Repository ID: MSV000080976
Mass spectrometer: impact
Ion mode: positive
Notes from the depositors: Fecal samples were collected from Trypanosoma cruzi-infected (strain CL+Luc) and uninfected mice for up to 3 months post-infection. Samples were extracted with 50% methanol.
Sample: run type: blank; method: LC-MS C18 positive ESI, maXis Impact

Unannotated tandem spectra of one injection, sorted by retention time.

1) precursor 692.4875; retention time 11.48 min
BEGIN PEAKS
	m=117.097 i=65
	m=157.127 i=39
	m=175.134 i=76
	m=216.926 i=84
	m=226.952 i=63
	m=389.254 i=59
	m=403.253 i=40
	m=431.285 i=51
	m=432.275 i=47
	m=433.281 i=66
	m=435.273 i=47
	m=438.290 i=77
	m=447.289 i=49
	m=461.300 i=58
	m=463.310 i=40
	m=489.329 i=57
	m=495.331 i=45
	m=496.337 i=41
	m=526.353 i=53
	m=548.362 i=47
	m=554.371 i=53
	m=577.876 i=70
	m=583.399 i=100
	m=612.416 i=73
	m=621.418 i=64
	m=635.423 i=59
	m=664.447 i=54
	m=670.462 i=46
	m=676.967 i=40
	m=681.440 i=44
	m=688.966 i=46
	m=689.450 i=51
END PEAKS

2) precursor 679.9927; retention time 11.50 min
BEGIN PEAKS
	m=87.050 i=18
	m=117.097 i=19
	m=177.121 i=18
	m=197.120 i=16
	m=380.259 i=14
	m=381.243 i=21
	m=409.263 i=17
	m=410.255 i=22
	m=433.286 i=13
	m=447.291 i=22
	m=467.310 i=37
	m=467.811 i=21
	m=468.315 i=16
	m=496.337 i=15
	m=504.842 i=15
	m=505.345 i=25
	m=525.341 i=13
	m=554.368 i=15
	m=555.373 i=16
	m=583.394 i=25
	m=583.897 i=21
	m=584.391 i=27
	m=603.405 i=14
	m=612.414 i=22
	m=613.407 i=14
	m=621.426 i=19
	m=676.470 i=16
	m=676.965 i=70
	m=677.215 i=100
	m=677.411 i=78
	m=677.473 i=97
	m=677.724 i=27
	m=677.971 i=35
	m=678.198 i=14
	m=678.420 i=36
END PEAKS

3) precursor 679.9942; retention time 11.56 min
BEGIN PEAKS
	m=87.049 i=17
	m=117.097 i=14
	m=157.110 i=14
	m=158.971 i=13
	m=313.205 i=15
	m=380.246 i=18
	m=381.243 i=15
	m=438.287 i=23
	m=439.287 i=20
	m=453.302 i=13
	m=467.807 i=11
	m=468.805 i=13
	m=496.332 i=18
	m=496.838 i=12
	m=497.331 i=13
	m=525.355 i=22
	m=554.374 i=33
	m=554.887 i=17
	m=555.374 i=13
	m=583.887 i=11
	m=612.413 i=16
	m=621.414 i=13
	m=641.438 i=13
	m=642.432 i=12
	m=649.428 i=14
	m=670.459 i=14
	m=676.963 i=37
	m=677.215 i=89
	m=677.411 i=100
	m=677.471 i=59
	m=677.710 i=42
	m=677.952 i=11
	m=678.422 i=23
END PEAKS

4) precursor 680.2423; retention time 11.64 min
BEGIN PEAKS
	m=117.096 i=17
	m=175.132 i=14
	m=186.128 i=15
	m=216.922 i=15
	m=226.953 i=17
	m=371.240 i=14
	m=380.243 i=13
	m=391.250 i=13
	m=438.291 i=25
	m=439.276 i=13
	m=447.296 i=22
	m=467.311 i=13
	m=468.803 i=17
	m=496.329 i=18
	m=505.335 i=14
	m=526.345 i=23
	m=554.876 i=16
	m=563.387 i=16
	m=583.885 i=17
	m=584.385 i=22
	m=612.416 i=22
	m=612.929 i=15
	m=613.405 i=14
	m=613.904 i=14
	m=641.440 i=14
	m=676.964 i=77
	m=677.212 i=87
	m=677.409 i=100
	m=677.465 i=82
	m=677.713 i=37
	m=677.964 i=37
	m=678.204 i=20
	m=678.410 i=29
END PEAKS

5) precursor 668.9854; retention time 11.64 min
BEGIN PEAKS
	m=81.033 i=12
	m=87.047 i=24
	m=117.096 i=23
	m=158.968 i=45
	m=163.003 i=13
	m=226.956 i=100
	m=409.771 i=16
	m=438.298 i=29
	m=467.308 i=24
	m=467.812 i=12
	m=475.808 i=12
	m=477.307 i=14
	m=496.331 i=13
	m=504.332 i=18
	m=511.340 i=12
	m=518.338 i=14
	m=525.347 i=23
	m=525.854 i=16
	m=547.877 i=13
	m=554.374 i=22
	m=583.396 i=21
	m=583.886 i=14
	m=591.393 i=16
	m=612.403 i=12
	m=612.920 i=17
	m=620.414 i=16
	m=621.413 i=12
	m=637.424 i=13
	m=665.959 i=62
	m=666.046 i=12
	m=666.205 i=72
	m=666.459 i=76
	m=666.707 i=34
	m=666.771 i=32
	m=666.962 i=30
	m=667.433 i=18
END PEAKS

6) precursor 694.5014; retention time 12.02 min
BEGIN PEAKS
	m=115.081 i=24
	m=158.969 i=26
	m=218.920 i=28
	m=226.955 i=100
	m=342.227 i=26
	m=380.248 i=25
	m=409.269 i=54
	m=424.782 i=25
	m=438.293 i=25
	m=467.314 i=30
	m=468.306 i=30
	m=482.312 i=23
	m=496.333 i=26
	m=496.837 i=25
	m=525.354 i=32
	m=525.854 i=43
	m=526.343 i=30
	m=554.375 i=30
	m=583.393 i=39
	m=584.383 i=23
	m=598.904 i=23
	m=612.919 i=24
	m=621.420 i=25
	m=642.431 i=25
	m=691.459 i=39
	m=692.219 i=24
END PEAKS

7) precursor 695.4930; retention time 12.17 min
BEGIN PEAKS
	m=87.049 i=26
	m=90.982 i=25
	m=158.968 i=28
	m=163.002 i=19
	m=186.132 i=16
	m=200.957 i=20
	m=216.925 i=44
	m=226.954 i=100
	m=324.010 i=19
	m=380.251 i=23
	m=389.257 i=22
	m=409.269 i=21
	m=410.263 i=17
	m=437.784 i=20
	m=438.292 i=43
	m=438.789 i=14
	m=439.280 i=17
	m=454.968 i=16
	m=467.312 i=37
	m=496.335 i=31
	m=496.826 i=14
	m=497.322 i=24
	m=525.356 i=32
	m=525.842 i=15
	m=545.368 i=16
	m=554.358 i=34
	m=554.871 i=17
	m=563.379 i=18
	m=583.396 i=49
	m=583.912 i=15
	m=584.384 i=17
	m=621.426 i=20
	m=676.973 i=15
	m=679.467 i=17
	m=691.975 i=23
	m=692.228 i=31
END PEAKS

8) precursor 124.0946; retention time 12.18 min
BEGIN PEAKS
	m=67.061 i=3
	m=79.059 i=4
	m=83.066 i=31
	m=105.049 i=4
	m=106.069 i=10
	m=107.066 i=5
	m=107.078 i=8
	m=108.073 i=3
	m=120.085 i=5
	m=121.093 i=10
	m=122.099 i=24
	m=124.091 i=100
END PEAKS

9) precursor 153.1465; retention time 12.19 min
BEGIN PEAKS
	m=97.082 i=5
	m=98.089 i=9
	m=109.080 i=4
	m=111.096 i=5
	m=124.091 i=5
	m=136.101 i=4
	m=137.100 i=4
	m=137.115 i=4
	m=153.143 i=100
END PEAKS
